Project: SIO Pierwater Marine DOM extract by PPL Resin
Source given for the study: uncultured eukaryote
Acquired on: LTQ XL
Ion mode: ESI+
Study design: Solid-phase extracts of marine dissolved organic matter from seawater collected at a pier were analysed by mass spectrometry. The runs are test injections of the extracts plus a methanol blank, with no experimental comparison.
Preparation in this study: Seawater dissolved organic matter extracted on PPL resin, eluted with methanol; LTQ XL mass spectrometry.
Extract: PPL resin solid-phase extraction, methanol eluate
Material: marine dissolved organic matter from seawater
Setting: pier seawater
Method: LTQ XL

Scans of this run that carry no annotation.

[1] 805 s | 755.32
peak_list = [(681.5109, 0.157), (693.4641, 0.157), (695.4653, 0.263), (710.4656, 0.184), (711.4869, 0.343), (719.5154, 0.143), (722.4304, 0.606), (723.4261, 1.000), (736.5186, 0.440), (737.4715, 0.771)]

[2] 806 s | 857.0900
peak_list = [(728.4897, 0.184), (794.5439, 0.145), (797.5187, 0.170), (812.5955, 0.299), (813.6619, 0.214), (820.5584, 0.209), (824.4562, 1.000), (825.4880, 0.798), (838.4705, 0.872), (839.4483, 0.654)]

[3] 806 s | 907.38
peak_list = [(779.6026, 0.214), (833.4590, 0.180), (847.5540, 0.281), (862.6004, 0.188), (863.5039, 0.471), (870.6183, 0.150), (874.7374, 1.000), (875.5820, 0.834), (888.5714, 0.641), (889.4822, 0.776)]

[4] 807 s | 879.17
peak_list = [(751.5145, 0.213), (817.4706, 0.137), (818.5864, 0.182), (819.4315, 0.172), (834.4936, 0.219), (835.4899, 0.303), (846.5596, 1.000), (847.5116, 0.928), (860.5988, 0.768), (861.5093, 0.542)]

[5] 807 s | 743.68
peak_list = [(615.4179, 0.138), (669.4152, 0.143), (681.5790, 0.109), (683.3975, 0.212), (699.4998, 0.327), (707.4294, 0.194), (711.4404, 1.000), (712.4135, 0.278), (725.4829, 0.670), (726.5050, 0.160)]

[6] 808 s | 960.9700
peak_list = [(832.5545, 0.194), (886.5954, 0.146), (898.5143, 0.133), (901.6062, 0.174), (916.5496, 0.244), (924.5493, 0.168), (928.5585, 1.000), (929.5521, 0.538), (942.5613, 0.773), (943.5090, 0.422)]

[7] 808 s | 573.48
peak_list = [(497.3269, 0.145), (499.2100, 0.297), (511.4511, 0.174), (513.4006, 0.284), (529.3209, 0.472), (537.3611, 0.141), (541.3098, 1.000), (542.3723, 0.161), (555.3118, 0.904), (556.3340, 0.168)]

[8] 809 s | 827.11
peak_list = [(753.4185, 0.250), (766.5443, 0.257), (767.5287, 0.199), (782.4186, 0.344), (783.5176, 0.291), (790.5832, 0.160), (794.4301, 1.000), (795.5111, 0.851), (808.4901, 0.608), (809.4662, 0.594)]

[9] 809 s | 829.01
peak_list = [(700.4636, 0.178), (754.5910, 0.171), (768.5807, 0.283), (769.5224, 0.190), (784.4749, 0.409), (785.4811, 0.386), (796.4820, 1.000), (797.4963, 0.827), (810.5662, 0.863), (811.5955, 0.633)]

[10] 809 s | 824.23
peak_list = [(749.4971, 0.167), (763.4896, 0.239), (779.6669, 0.229), (780.5124, 0.110), (787.5728, 0.109), (791.5237, 1.000), (792.5041, 0.414), (793.6061, 0.137), (805.5032, 0.545), (806.5064, 0.316)]

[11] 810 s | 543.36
peak_list = [(455.2942, 0.138), (469.3530, 0.265), (481.3184, 0.145), (483.2913, 0.363), (499.3815, 0.426), (507.3216, 0.143), (511.3007, 1.000), (513.4037, 0.135), (524.8533, 0.176), (525.4684, 0.691)]

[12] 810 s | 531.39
peak_list = [(455.2834, 0.118), (457.3786, 0.143), (469.3392, 0.172), (471.2838, 0.307), (487.3618, 0.419), (495.3627, 0.119), (499.2986, 1.000), (500.3589, 0.099), (513.2968, 0.877), (514.3945, 0.136)]

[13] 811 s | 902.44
peak_list = [(828.5074, 0.247), (841.5092, 0.208), (857.5886, 0.218), (858.5798, 0.335), (866.5988, 0.250), (869.5776, 0.939), (870.5035, 1.000), (883.6464, 0.820), (884.5248, 0.777), (885.7413, 0.211)]

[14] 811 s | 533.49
peak_list = [(457.2047, 0.101), (459.3934, 0.145), (471.2014, 0.185), (473.3194, 0.216), (489.3153, 0.448), (497.3500, 0.103), (501.2916, 1.000), (502.3371, 0.102), (515.3034, 0.740), (516.3059, 0.105)]

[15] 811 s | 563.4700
peak_list = [(475.3669, 0.097), (487.3040, 0.141), (489.4031, 0.197), (501.3978, 0.164), (503.2814, 0.282), (519.3553, 0.365), (527.2949, 0.089), (531.2444, 1.000), (533.3469, 0.076), (545.3122, 0.619)]

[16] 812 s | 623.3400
peak_list = [(535.3310, 0.073), (549.3943, 0.112), (561.3226, 0.189), (563.3284, 0.292), (564.3734, 0.092), (579.3817, 0.299), (587.4233, 0.106), (591.2689, 1.000), (595.4356, 0.099), (605.3182, 0.559)]

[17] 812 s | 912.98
peak_list = [(784.5508, 0.145), (839.4770, 0.140), (853.5427, 0.174), (868.5998, 0.204), (869.5275, 0.207), (877.5901, 0.129), (880.5075, 1.000), (881.5162, 0.904), (894.5008, 0.669), (895.5499, 0.586)]

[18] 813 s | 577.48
peak_list = [(501.2645, 0.142), (503.3919, 0.174), (515.3383, 0.151), (517.3752, 0.232), (533.2861, 0.384), (541.2901, 0.122), (545.2507, 1.000), (546.3026, 0.113), (559.3198, 0.661), (560.3632, 0.135)]

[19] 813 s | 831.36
peak_list = [(755.6284, 0.181), (757.4984, 0.235), (769.4860, 0.191), (771.5590, 0.213), (787.5104, 0.293), (795.5261, 0.191), (798.5660, 0.501), (799.5546, 1.000), (812.4944, 0.167), (813.4507, 0.781)]

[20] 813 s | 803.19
peak_list = [(729.6489, 0.161), (741.4797, 0.151), (742.5710, 0.161), (743.4412, 0.168), (758.4162, 0.195), (759.4894, 0.279), (770.4850, 1.000), (771.4285, 0.896), (784.4877, 0.729), (785.5020, 0.662)]

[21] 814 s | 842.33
peak_list = [(779.6072, 0.321), (780.6811, 0.159), (781.6927, 0.183), (782.5709, 0.184), (797.5944, 0.212), (798.5144, 0.219), (809.5489, 1.000), (810.5198, 0.960), (823.4973, 0.585), (824.4818, 0.786)]

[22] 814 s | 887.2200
peak_list = [(759.5644, 0.246), (827.5690, 0.128), (842.6873, 0.284), (843.5627, 0.183), (850.6282, 0.148), (851.5325, 0.214), (854.5220, 0.829), (855.5238, 1.000), (868.5278, 0.655), (869.6086, 0.604)]

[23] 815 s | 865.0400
peak_list = [(790.4786, 0.201), (804.5165, 0.192), (805.5724, 0.132), (820.5197, 0.272), (821.4733, 0.217), (828.5670, 0.151), (832.4687, 1.000), (833.4513, 0.717), (846.4730, 0.594), (847.4704, 0.604)]

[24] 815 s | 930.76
peak_list = [(802.5295, 0.181), (868.5906, 0.110), (870.6297, 0.170), (871.5415, 0.100), (886.5334, 0.291), (894.4409, 0.148), (898.5176, 1.000), (899.5949, 0.319), (912.5770, 0.698), (913.5112, 0.135)]

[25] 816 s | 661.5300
peak_list = [(533.4052, 0.130), (587.4296, 0.159), (599.4251, 0.145), (601.4379, 0.197), (617.3810, 0.342), (628.5957, 0.143), (629.3929, 1.000), (630.3240, 0.176), (643.4141, 0.645), (644.3546, 0.147)]

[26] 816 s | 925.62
peak_list = [(797.6014, 0.125), (851.5869, 0.175), (863.5477, 0.126), (865.5876, 0.138), (881.4647, 0.284), (889.3393, 0.169), (893.4865, 1.000), (894.6108, 0.102), (895.6176, 0.078), (907.5259, 0.546)]

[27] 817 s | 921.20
peak_list = [(792.6005, 0.170), (793.4496, 0.188), (860.6055, 0.197), (861.5398, 0.218), (876.6280, 0.218), (877.5391, 0.268), (888.5743, 1.000), (889.5668, 0.783), (902.5521, 0.676), (903.5672, 0.526)]

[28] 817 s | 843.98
peak_list = [(715.3723, 0.176), (716.5464, 0.125), (769.5242, 0.129), (799.4940, 0.270), (800.5545, 0.140), (807.5862, 0.190), (811.4459, 1.000), (812.5190, 0.480), (825.4701, 0.771), (826.4465, 0.383)]

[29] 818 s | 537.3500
peak_list = [(461.4085, 0.131), (463.2914, 0.241), (475.2269, 0.176), (477.2710, 0.332), (493.3784, 0.415), (501.4053, 0.113), (504.5864, 0.135), (505.2821, 1.000), (518.4996, 0.172), (519.3701, 0.579)]

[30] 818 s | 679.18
peak_list = [(551.4509, 0.113), (605.4007, 0.115), (617.5082, 0.134), (619.3966, 0.177), (634.4095, 0.141), (635.4450, 0.256), (646.3292, 0.631), (647.3723, 1.000), (660.4238, 0.419), (661.4454, 0.684)]

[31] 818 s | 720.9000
peak_list = [(647.4001, 0.158), (659.4053, 0.176), (661.4603, 0.193), (676.5192, 0.237), (677.4258, 0.346), (684.6178, 0.170), (688.3915, 0.955), (689.4270, 1.000), (702.3849, 0.647), (703.4434, 0.756)]

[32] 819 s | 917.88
peak_list = [(789.5792, 0.224), (843.5236, 0.162), (855.6746, 0.091), (857.6175, 0.195), (873.6663, 0.205), (881.4694, 0.179), (885.5048, 1.000), (886.5410, 0.279), (899.5552, 0.588), (900.6801, 0.191)]

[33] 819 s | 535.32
peak_list = [(447.3495, 0.109), (459.3082, 0.137), (461.3317, 0.260), (473.3154, 0.192), (475.3204, 0.326), (491.3820, 0.427), (499.2948, 0.088), (503.3192, 1.000), (516.5543, 0.107), (517.3592, 0.771)]

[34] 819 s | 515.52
peak_list = [(441.4029, 0.174), (453.3939, 0.097), (455.2590, 0.280), (471.3048, 0.335), (479.3486, 0.172), (483.2136, 1.000), (484.2991, 0.097), (487.3830, 0.077), (497.2979, 0.547), (498.3122, 0.093)]

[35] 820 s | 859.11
peak_list = [(731.5108, 0.199), (785.5175, 0.217), (799.5434, 0.257), (814.5246, 0.291), (815.5263, 0.292), (823.5065, 0.209), (826.5159, 1.000), (827.5208, 0.924), (840.5219, 0.632), (841.4984, 0.671)]

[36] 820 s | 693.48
peak_list = [(565.3906, 0.121), (619.5344, 0.148), (633.4637, 0.160), (649.4155, 0.272), (657.4309, 0.144), (660.6683, 0.215), (661.4465, 1.000), (674.7299, 0.152), (675.4293, 0.625), (676.4851, 0.130)]

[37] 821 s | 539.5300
peak_list = [(451.2977, 0.088), (465.2499, 0.240), (477.3128, 0.125), (479.2393, 0.375), (495.3464, 0.280), (503.1984, 0.094), (507.2877, 1.000), (508.3223, 0.130), (521.3373, 0.583), (522.4316, 0.094)]

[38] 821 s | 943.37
peak_list = [(815.5012, 0.268), (882.7133, 0.154), (883.5746, 0.162), (898.6271, 0.218), (899.6617, 0.290), (907.6336, 0.224), (910.5533, 0.939), (911.5666, 1.000), (924.5415, 0.503), (925.6058, 0.600)]

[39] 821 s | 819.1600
peak_list = [(691.6091, 0.175), (745.4979, 0.176), (759.4042, 0.246), (774.5459, 0.245), (775.5668, 0.332), (783.5153, 0.155), (786.4951, 0.944), (787.4357, 1.000), (800.5181, 0.698), (801.4734, 0.710)]

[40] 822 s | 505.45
peak_list = [(377.3720, 0.100), (417.3091, 0.103), (431.3299, 0.154), (443.3462, 0.122), (445.2497, 0.301), (461.4265, 0.473), (469.4144, 0.126), (473.2862, 1.000), (474.3642, 0.136), (487.3269, 0.610)]

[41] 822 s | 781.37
peak_list = [(653.6122, 0.122), (707.4965, 0.184), (719.4973, 0.150), (721.5146, 0.199), (736.5126, 0.135), (737.4962, 0.312), (748.4270, 0.312), (749.4455, 1.000), (762.5186, 0.306), (763.4555, 0.663)]

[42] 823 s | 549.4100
peak_list = [(461.4045, 0.097), (473.3788, 0.088), (475.2784, 0.180), (487.2792, 0.144), (489.3304, 0.333), (505.4396, 0.373), (513.3824, 0.081), (517.2853, 1.000), (518.3870, 0.085), (531.3265, 0.710)]

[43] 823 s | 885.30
peak_list = [(811.5524, 0.171), (824.6420, 0.176), (825.5441, 0.203), (840.6379, 0.321), (841.6802, 0.203), (849.4627, 0.197), (852.5002, 1.000), (853.5269, 0.885), (866.6135, 0.737), (867.5588, 0.770)]

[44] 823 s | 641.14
peak_list = [(567.3061, 0.153), (580.4041, 0.129), (581.3785, 0.178), (596.5247, 0.189), (597.4313, 0.264), (605.3815, 0.174), (608.3731, 0.728), (609.4082, 1.000), (622.4368, 0.534), (623.3931, 0.616)]

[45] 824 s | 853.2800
peak_list = [(791.5905, 0.259), (792.5979, 0.146), (793.5633, 0.168), (795.6357, 0.143), (808.6022, 0.189), (809.6015, 0.343), (820.3846, 0.558), (821.4501, 1.000), (834.5439, 0.493), (835.5020, 0.875)]

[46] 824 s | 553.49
peak_list = [(465.3476, 0.111), (479.3409, 0.240), (491.3674, 0.171), (493.1251, 0.499), (509.3530, 0.246), (517.4026, 0.102), (521.2646, 1.000), (522.4083, 0.111), (535.3779, 0.580), (536.4417, 0.090)]

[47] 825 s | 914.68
peak_list = [(840.3321, 0.173), (841.5457, 0.165), (852.4657, 0.138), (864.4465, 0.135), (870.4982, 0.283), (878.4964, 0.223), (882.4899, 1.000), (883.5922, 0.215), (896.5164, 0.970), (897.4957, 0.242)]

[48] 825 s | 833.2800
peak_list = [(759.4834, 0.284), (771.5864, 0.226), (773.6102, 0.258), (788.5797, 0.275), (789.5744, 0.324), (800.6201, 1.000), (801.5424, 0.927), (802.5672, 0.217), (814.5834, 0.794), (815.5151, 0.810)]

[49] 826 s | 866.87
peak_list = [(738.6513, 0.209), (792.5801, 0.165), (806.5015, 0.220), (807.4824, 0.153), (822.4911, 0.274), (823.5291, 0.147), (834.4586, 1.000), (835.5268, 0.517), (848.4715, 0.628), (849.5659, 0.564)]

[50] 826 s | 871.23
peak_list = [(797.6587, 0.213), (810.6339, 0.176), (811.5666, 0.188), (826.5291, 0.204), (827.4793, 0.324), (835.6536, 0.166), (838.4943, 1.000), (839.4907, 0.772), (852.5040, 0.704), (853.4929, 0.701)]

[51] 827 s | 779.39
peak_list = [(705.5795, 0.220), (717.5135, 0.129), (719.4242, 0.200), (734.5884, 0.140), (735.5045, 0.305), (743.2664, 0.213), (746.6686, 0.578), (747.5107, 1.000), (760.6766, 0.324), (761.4896, 0.575)]

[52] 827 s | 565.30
peak_list = [(477.2704, 0.104), (489.3615, 0.120), (491.2646, 0.243), (503.3118, 0.122), (505.3534, 0.345), (521.2992, 0.305), (532.5682, 0.176), (533.3319, 1.000), (546.3881, 0.146), (547.3636, 0.625)]

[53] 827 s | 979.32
peak_list = [(851.6380, 0.211), (904.4754, 0.159), (918.5714, 0.128), (919.5777, 0.135), (934.4767, 0.268), (935.6641, 0.262), (946.5623, 1.000), (947.6503, 0.642), (960.5483, 0.697), (961.5864, 0.631)]

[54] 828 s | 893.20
peak_list = [(819.5430, 0.184), (832.5692, 0.136), (833.5456, 0.155), (848.4893, 0.231), (849.5828, 0.264), (856.5980, 0.147), (860.4573, 1.000), (861.5172, 0.778), (874.5572, 0.625), (875.6231, 0.481)]

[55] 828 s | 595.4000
peak_list = [(491.2323, 0.074), (507.2886, 0.078), (521.3524, 0.215), (533.3760, 0.136), (535.3041, 0.300), (551.4321, 0.344), (559.4792, 0.102), (563.2983, 1.000), (565.4433, 0.092), (577.2999, 0.562)]

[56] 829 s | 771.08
peak_list = [(696.5725, 0.153), (709.5584, 0.169), (710.5150, 0.191), (711.4168, 0.258), (726.5260, 0.213), (727.5821, 0.193), (738.4556, 1.000), (739.4410, 0.756), (752.4637, 0.625), (753.5314, 0.557)]

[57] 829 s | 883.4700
peak_list = [(755.4926, 0.137), (809.4957, 0.155), (821.4995, 0.114), (823.5968, 0.189), (839.3248, 0.340), (847.5352, 0.148), (850.8767, 0.242), (851.5510, 1.000), (864.8582, 0.242), (865.5742, 0.411)]

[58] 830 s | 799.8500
peak_list = [(671.4980, 0.189), (725.5357, 0.117), (739.4291, 0.131), (755.4935, 0.261), (756.5704, 0.137), (763.4862, 0.122), (767.4859, 1.000), (768.4763, 0.388), (781.5001, 0.638), (782.4435, 0.248)]

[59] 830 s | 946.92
peak_list = [(818.6068, 0.176), (872.4771, 0.175), (886.4976, 0.155), (902.4472, 0.242), (903.6306, 0.201), (910.7050, 0.193), (914.5400, 1.000), (915.5403, 0.502), (928.5270, 0.660), (929.6298, 0.362)]

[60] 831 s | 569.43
peak_list = [(479.3301, 0.088), (481.3707, 0.112), (495.3256, 0.213), (507.3474, 0.135), (509.2751, 0.437), (525.2398, 0.361), (533.3757, 0.149), (537.3972, 1.000), (551.3295, 0.657), (552.3328, 0.081)]

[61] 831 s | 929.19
peak_list = [(800.5253, 0.218), (801.4712, 0.221), (884.6193, 0.316), (885.6428, 0.225), (892.6074, 0.209), (893.5780, 0.258), (896.5547, 1.000), (897.6660, 0.917), (910.5322, 0.678), (911.5740, 0.648)]

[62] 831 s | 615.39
peak_list = [(553.2675, 0.189), (555.3544, 0.137), (569.4127, 0.125), (571.2714, 0.320), (572.4415, 0.132), (579.4407, 0.136), (583.3564, 1.000), (584.3895, 0.121), (597.3550, 0.752), (598.4617, 0.115)]

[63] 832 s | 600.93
peak_list = [(525.3653, 0.183), (527.4974, 0.191), (540.4338, 0.281), (541.4085, 0.217), (556.4498, 0.543), (557.4693, 0.521), (568.3013, 0.959), (569.4056, 0.906), (582.3926, 1.000), (583.3859, 0.733)]

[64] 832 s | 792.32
peak_list = [(717.5661, 0.251), (731.5411, 0.188), (747.4457, 0.227), (748.4580, 0.202), (755.6364, 0.159), (759.5120, 1.000), (760.5070, 0.669), (761.5530, 0.251), (773.5272, 0.703), (774.5366, 0.656)]

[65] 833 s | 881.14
peak_list = [(807.5396, 0.171), (821.5725, 0.186), (836.5091, 0.365), (837.5210, 0.210), (844.5351, 0.182), (845.6355, 0.133), (848.4550, 1.000), (849.5260, 0.844), (862.4879, 0.546), (863.4881, 0.464)]

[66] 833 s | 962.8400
peak_list = [(834.6035, 0.199), (888.7099, 0.130), (900.5738, 0.131), (902.5731, 0.156), (918.5992, 0.222), (919.5671, 0.148), (930.5391, 1.000), (931.5866, 0.364), (944.5368, 0.483), (945.5970, 0.374)]

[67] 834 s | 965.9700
peak_list = [(557.2872, 0.287), (561.3208, 0.308), (687.2523, 0.502), (691.3474, 0.316), (817.3994, 0.568), (837.5558, 0.305), (921.6497, 0.268), (933.5697, 1.000), (934.4820, 0.284), (947.5093, 0.786)]

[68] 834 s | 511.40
peak_list = [(407.2990, 0.087), (423.3181, 0.087), (435.3589, 0.098), (437.3265, 0.236), (449.3076, 0.152), (451.2449, 0.479), (467.3361, 0.260), (475.2202, 0.152), (479.3528, 1.000), (493.2829, 0.757)]

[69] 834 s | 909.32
peak_list = [(834.5547, 0.153), (835.5642, 0.232), (848.5358, 0.155), (849.4709, 0.170), (864.5764, 0.211), (865.6660, 0.245), (876.5043, 1.000), (877.5646, 0.969), (890.5346, 0.629), (891.5814, 0.744)]

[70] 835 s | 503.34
peak_list = [(415.2213, 0.093), (427.3735, 0.092), (429.2954, 0.148), (441.2782, 0.179), (443.2146, 0.286), (459.4106, 0.453), (467.3321, 0.123), (471.2828, 1.000), (475.3364, 0.092), (485.3055, 0.624)]

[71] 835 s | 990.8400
peak_list = [(862.5052, 0.114), (916.6344, 0.116), (928.5942, 0.124), (946.6155, 0.265), (947.6591, 0.125), (954.6758, 0.127), (958.5100, 1.000), (959.5370, 0.419), (972.5103, 0.522), (973.5331, 0.248)]

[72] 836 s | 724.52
peak_list = [(650.4482, 0.209), (663.3494, 0.109), (664.5503, 0.245), (680.5085, 0.272), (681.5857, 0.138), (688.5686, 0.114), (692.3845, 1.000), (693.4534, 0.179), (706.4520, 0.630), (707.4694, 0.256)]

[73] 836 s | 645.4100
peak_list = [(517.4446, 0.123), (571.4119, 0.124), (583.4208, 0.124), (585.4306, 0.198), (601.4019, 0.316), (609.4594, 0.160), (612.4217, 0.264), (613.3745, 1.000), (626.4317, 0.143), (627.3911, 0.669)]

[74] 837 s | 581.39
peak_list = [(453.4468, 0.084), (493.4443, 0.088), (507.3038, 0.155), (519.4419, 0.112), (521.3437, 0.276), (537.3656, 0.247), (545.3169, 0.101), (549.2930, 1.000), (550.3541, 0.085), (563.2807, 0.572)]

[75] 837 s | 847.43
peak_list = [(719.3820, 0.175), (773.5391, 0.178), (785.5460, 0.126), (787.4705, 0.302), (803.6021, 0.498), (811.5573, 0.230), (814.7635, 0.316), (815.5662, 1.000), (828.8080, 0.349), (829.5839, 0.803)]

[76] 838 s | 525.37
peak_list = [(397.3270, 0.087), (437.2782, 0.141), (451.3047, 0.256), (463.4224, 0.137), (465.2549, 0.605), (475.3724, 0.089), (481.3927, 0.288), (493.2366, 1.000), (495.3454, 0.112), (507.2673, 0.798)]

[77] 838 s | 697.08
peak_list = [(623.4449, 0.141), (636.4934, 0.114), (637.4371, 0.202), (652.4110, 0.182), (653.4232, 0.299), (661.4699, 0.178), (664.3821, 0.881), (665.4128, 1.000), (678.3885, 0.684), (679.4251, 0.649)]

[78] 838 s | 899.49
peak_list = [(771.6831, 0.155), (825.4788, 0.140), (837.5701, 0.126), (839.5669, 0.229), (855.5878, 0.372), (863.5820, 0.137), (866.7951, 0.285), (867.5177, 1.000), (880.9103, 0.239), (881.5748, 0.639)]

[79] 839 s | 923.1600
peak_list = [(848.5945, 0.182), (849.5975, 0.180), (862.4454, 0.200), (863.5758, 0.150), (878.5616, 0.313), (879.5540, 0.229), (890.5534, 1.000), (891.5230, 0.635), (904.5143, 0.607), (905.4658, 0.547)]

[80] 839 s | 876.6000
peak_list = [(748.5273, 0.160), (802.5286, 0.199), (816.5703, 0.194), (817.6691, 0.157), (832.4242, 0.355), (840.5577, 0.153), (844.4846, 1.000), (845.5950, 0.149), (857.9406, 0.131), (858.5687, 0.733)]

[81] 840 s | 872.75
peak_list = [(744.6214, 0.132), (798.5295, 0.208), (810.4053, 0.152), (811.5059, 0.133), (812.5313, 0.201), (828.2722, 0.308), (840.4803, 1.000), (841.5237, 0.456), (854.4960, 0.827), (855.4413, 0.267)]

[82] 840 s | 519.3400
peak_list = [(431.2856, 0.083), (443.2169, 0.110), (445.2779, 0.166), (457.3853, 0.176), (459.2813, 0.211), (475.3354, 0.347), (483.3755, 0.076), (487.2933, 1.000), (489.4324, 0.079), (501.3531, 0.711)]

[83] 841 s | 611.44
peak_list = [(523.4969, 0.079), (535.4534, 0.112), (537.4166, 0.154), (549.4191, 0.140), (551.4535, 0.382), (567.3176, 0.332), (575.2305, 0.134), (579.4596, 1.000), (593.4139, 0.684), (594.4341, 0.122)]

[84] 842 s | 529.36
peak_list = [(455.3334, 0.191), (467.4578, 0.155), (469.3365, 0.245), (485.4764, 0.449), (486.3807, 0.159), (493.2918, 0.187), (497.3301, 0.868), (498.3239, 0.306), (511.2220, 1.000), (512.3221, 0.307)]

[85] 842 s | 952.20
peak_list = [(823.4704, 0.194), (877.5368, 0.208), (889.5817, 0.115), (891.5747, 0.110), (907.5104, 0.377), (915.4888, 0.199), (919.5388, 1.000), (920.5534, 0.514), (933.5336, 0.675), (934.5049, 0.333)]

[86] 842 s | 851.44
peak_list = [(723.5685, 0.203), (763.5925, 0.137), (777.4980, 0.110), (791.4313, 0.187), (807.5933, 0.394), (818.7620, 0.262), (819.5837, 1.000), (832.8879, 0.284), (833.4924, 0.791), (834.4926, 0.138)]

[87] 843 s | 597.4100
peak_list = [(507.3594, 0.100), (509.3696, 0.116), (523.4092, 0.234), (535.3719, 0.151), (537.4088, 0.287), (553.4000, 0.320), (561.2434, 0.150), (564.7205, 0.094), (565.3564, 1.000), (579.4272, 0.565)]

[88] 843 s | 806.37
peak_list = [(731.6432, 0.242), (745.4910, 0.178), (746.4348, 0.189), (761.7023, 0.277), (762.5797, 0.309), (773.4717, 0.524), (774.5196, 1.000), (775.6323, 0.196), (787.6693, 0.447), (788.4919, 0.630)]

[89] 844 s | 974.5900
peak_list = [(846.6957, 0.219), (900.5815, 0.180), (912.6009, 0.203), (914.6395, 0.193), (929.7751, 0.252), (941.5707, 0.763), (942.5488, 1.000), (955.6646, 0.450), (956.5644, 0.542), (957.5256, 0.183)]

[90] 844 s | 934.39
peak_list = [(859.5479, 0.240), (871.5615, 0.169), (873.4824, 0.160), (874.5457, 0.110), (889.5316, 0.255), (890.5289, 0.203), (901.5313, 1.000), (902.5121, 0.642), (915.5497, 0.574), (916.6127, 0.424)]

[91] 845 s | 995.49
peak_list = [(867.6023, 0.235), (935.6202, 0.176), (950.6040, 0.138), (951.6738, 0.250), (958.6021, 0.129), (959.5873, 0.133), (962.5532, 0.822), (963.5398, 1.000), (976.5535, 0.526), (977.5571, 0.665)]

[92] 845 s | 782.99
peak_list = [(709.4902, 0.168), (722.4692, 0.198), (723.5387, 0.210), (738.6827, 0.253), (739.6708, 0.257), (746.5222, 0.182), (750.4831, 1.000), (751.4601, 0.781), (764.5087, 0.639), (765.5547, 0.658)]

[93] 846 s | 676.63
peak_list = [(603.4180, 0.175), (616.4026, 0.134), (617.4045, 0.200), (632.4870, 0.248), (633.4622, 0.262), (641.3729, 0.133), (644.3652, 1.000), (645.3385, 0.713), (658.4043, 0.686), (659.3500, 0.469)]

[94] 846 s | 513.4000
peak_list = [(423.3221, 0.117), (425.4144, 0.114), (439.3372, 0.235), (451.3120, 0.117), (453.4042, 0.530), (469.2921, 0.356), (477.2953, 0.172), (481.2761, 1.000), (483.2505, 0.117), (495.2816, 0.777)]

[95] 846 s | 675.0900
peak_list = [(547.3870, 0.135), (601.4254, 0.124), (613.4246, 0.135), (615.4178, 0.175), (631.3802, 0.374), (639.4632, 0.162), (642.3815, 0.533), (643.3740, 1.000), (656.4322, 0.412), (657.4090, 0.599)]

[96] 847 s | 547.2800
peak_list = [(443.3618, 0.094), (459.2614, 0.172), (473.1951, 0.191), (485.2708, 0.149), (487.2906, 0.299), (503.3980, 0.424), (514.3483, 0.143), (515.3245, 1.000), (528.5381, 0.134), (529.4479, 0.671)]

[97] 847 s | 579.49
peak_list = [(491.3834, 0.090), (503.3861, 0.101), (505.3356, 0.169), (517.4030, 0.130), (519.3013, 0.270), (535.3723, 0.387), (547.3433, 1.000), (548.4725, 0.091), (561.3845, 0.642), (562.4011, 0.096)]

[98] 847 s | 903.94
peak_list = [(775.5625, 0.159), (829.2884, 0.145), (841.5264, 0.134), (843.6268, 0.141), (859.5258, 0.292), (867.5762, 0.133), (871.5172, 1.000), (872.6010, 0.400), (885.5734, 0.523), (886.5568, 0.222)]

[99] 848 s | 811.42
peak_list = [(683.5218, 0.175), (737.5649, 0.242), (749.2221, 0.140), (751.3834, 0.382), (767.5942, 0.391), (778.6069, 0.249), (779.4946, 1.000), (781.6400, 0.121), (792.5914, 0.247), (793.5482, 0.699)]

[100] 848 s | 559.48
peak_list = [(471.4005, 0.088), (483.4630, 0.133), (485.2830, 0.153), (497.4398, 0.167), (499.3414, 0.274), (515.3363, 0.422), (523.3150, 0.127), (527.3021, 1.000), (528.3830, 0.123), (541.3638, 0.580)]

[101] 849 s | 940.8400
peak_list = [(812.5472, 0.113), (867.5051, 0.125), (880.5727, 0.194), (896.6071, 0.218), (897.5048, 0.115), (904.5428, 0.150), (908.5154, 1.000), (909.5547, 0.471), (922.5474, 0.694), (923.5517, 0.374)]

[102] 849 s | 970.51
peak_list = [(895.5439, 0.195), (910.6693, 0.177), (925.6143, 0.298), (926.5219, 0.210), (933.7419, 0.194), (937.5849, 1.000), (938.6360, 0.735), (939.6591, 0.205), (951.6780, 0.819), (952.6196, 0.505)]

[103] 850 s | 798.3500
peak_list = [(724.5983, 0.160), (738.5125, 0.304), (748.5247, 0.156), (754.4293, 0.304), (765.4797, 0.622), (766.4764, 1.000), (767.5038, 0.181), (779.5634, 0.523), (780.5513, 0.561), (781.7219, 0.169)]

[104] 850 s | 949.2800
peak_list = [(821.6261, 0.191), (887.8015, 0.173), (889.4982, 0.214), (904.5837, 0.298), (905.6470, 0.295), (912.5952, 0.203), (916.6267, 1.000), (917.5343, 0.873), (930.5660, 0.847), (931.6381, 0.814)]

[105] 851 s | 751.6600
peak_list = [(619.3196, 0.078), (677.5211, 0.216), (689.5567, 0.107), (691.5029, 0.274), (707.4442, 0.261), (715.3195, 0.104), (719.3747, 1.000), (720.5132, 0.164), (733.4286, 0.608), (734.4959, 0.119)]

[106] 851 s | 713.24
peak_list = [(599.6072, 0.198), (651.4333, 0.135), (653.4332, 0.164), (668.5731, 0.188), (669.4644, 0.267), (677.4189, 0.149), (680.5024, 0.771), (681.4561, 1.000), (694.4926, 0.560), (695.4973, 0.662)]

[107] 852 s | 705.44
peak_list = [(431.2471, 0.177), (557.2755, 0.194), (631.4359, 0.139), (643.4781, 0.167), (645.4380, 0.211), (661.4167, 0.299), (672.6197, 0.311), (673.4584, 1.000), (686.5125, 0.177), (687.4193, 0.699)]

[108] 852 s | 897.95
peak_list = [(823.4780, 0.172), (835.6518, 0.128), (837.5569, 0.142), (853.5182, 0.263), (854.5646, 0.103), (861.4190, 0.129), (865.5287, 1.000), (866.5467, 0.291), (879.5695, 0.787), (880.5655, 0.192)]

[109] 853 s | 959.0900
peak_list = [(830.6384, 0.190), (896.5983, 0.130), (899.3950, 0.180), (914.4293, 0.265), (915.4980, 0.205), (923.6683, 0.129), (926.4852, 1.000), (927.5473, 0.772), (940.5156, 0.786), (941.5655, 0.478)]

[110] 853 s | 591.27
peak_list = [(517.3386, 0.222), (527.4739, 0.087), (529.2534, 0.165), (531.3385, 0.271), (545.2975, 0.098), (547.3655, 0.441), (555.5016, 0.111), (559.2047, 1.000), (572.6085, 0.140), (573.4035, 0.595)]

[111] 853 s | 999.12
peak_list = [(870.5992, 0.265), (871.5325, 0.136), (924.5297, 0.134), (925.4995, 0.193), (954.7345, 0.266), (962.6337, 0.159), (966.5881, 1.000), (967.5797, 0.770), (980.5750, 0.697), (981.6051, 0.532)]

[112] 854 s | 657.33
peak_list = [(583.4506, 0.138), (595.4629, 0.126), (597.4647, 0.178), (612.6124, 0.122), (613.4373, 0.297), (621.4125, 0.144), (624.3906, 0.481), (625.3848, 1.000), (638.4609, 0.285), (639.4301, 0.663)]

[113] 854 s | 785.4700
peak_list = [(657.5134, 0.130), (711.5771, 0.166), (723.5476, 0.158), (725.5256, 0.198), (741.4031, 0.380), (749.4365, 0.152), (752.7621, 0.192), (753.4473, 1.000), (766.6177, 0.122), (767.5185, 0.633)]

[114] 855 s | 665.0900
peak_list = [(591.4949, 0.126), (603.5165, 0.149), (605.4290, 0.171), (620.4769, 0.102), (621.3489, 0.276), (629.4150, 0.158), (632.4087, 0.391), (633.4153, 1.000), (646.3972, 0.211), (647.3509, 0.583)]

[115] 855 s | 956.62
peak_list = [(828.5632, 0.134), (882.6041, 0.141), (894.5739, 0.151), (912.4971, 0.329), (920.5294, 0.125), (923.6508, 0.341), (924.5222, 1.000), (925.5827, 0.194), (938.1314, 0.443), (938.8718, 0.464)]

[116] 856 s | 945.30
peak_list = [(817.5778, 0.224), (871.5360, 0.172), (885.5356, 0.218), (900.7277, 0.253), (901.5965, 0.316), (909.5270, 0.182), (912.5595, 1.000), (913.5916, 0.950), (926.6196, 0.649), (927.6155, 0.604)]

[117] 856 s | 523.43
peak_list = [(434.4861, 0.112), (435.3674, 0.142), (449.2503, 0.216), (461.3406, 0.146), (463.3471, 0.316), (479.4478, 0.270), (487.3323, 0.085), (491.2838, 1.000), (504.5251, 0.183), (505.3558, 0.637)]

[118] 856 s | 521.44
peak_list = [(417.3116, 0.084), (433.3646, 0.091), (445.2784, 0.110), (447.3228, 0.238), (459.3760, 0.148), (461.3074, 0.331), (477.3334, 0.349), (489.2983, 1.000), (490.1839, 0.105), (503.3441, 0.592)]
